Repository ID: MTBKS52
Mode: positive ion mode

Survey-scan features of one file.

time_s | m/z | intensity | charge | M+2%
397 | 158.002 | 3.8e1 | - | -
397 | 567.268 | 3.7e1 | - | -
397 | 801.242 | 3.6e1 | - | -
397 | 130.008 | 1.8e1 | - | -
398 | 549.263 | 8.2e1 | - | -
398 | 764.340 | 3.2e1 | - | -
398 | 1464.029 | 2.1e1 | - | -
398 | 139.988 | 1.5e1 | - | -
399 | 1461.549 | 5.0e1 | - | -
400 | 100.513 | 1.4e1 | - | -
402 | 110.023 | 2.4e1 | - | -
402 | 141.962 | 4.5e1 | - | -
404 | 159.961 | 1.4e1 | - | -
404 | 158.001 | 4.0e1 | - | -
404 | 843.173 | 2.6e1 | - | -
404 | 169.974 | 1.6e1 | - | -
405 | 803.169 | 3.5e1 | - | -
406 | 111.989 | 1.9e1 | - | -
406 | 1462.272 | 1.4e1 | - | -
407 | 130.012 | 1.9e1 | - | -
407 | 115.970 | 1.8e1 | - | -
408 | 285.158 | 5.1e1 | - | -
409 | 102.019 | 1.5e1 | - | -
411 | 113.967 | 6.6e1 | - | -
411 | 158.005 | 5.1e1 | - | -
413 | 100.513 | 1.5e1 | - | -
413 | 182.957 | 1.7e1 | - | -
414 | 112.020 | 2.6e1 | - | -
414 | 130.012 | 2.0e1 | - | -
416 | 141.958 | 3.3e1 | - | -
417 | 186.957 | 4.0e1 | - | -
417 | 128.953 | 5.1e1 | - | -
418 | 100.512 | 1.5e1 | - | -
418 | 154.984 | 1.6e1 | - | -
418 | 139.989 | 1.4e1 | - | -
419 | 331.069 | 2.8e1 | - | -
419 | 115.967 | 1.9e1 | - | -
420 | 600.254 | 3.1e1 | - | -
420 | 557.128 | 5.7e1 | - | -
420 | 171.992 | 2.1e1 | - | -
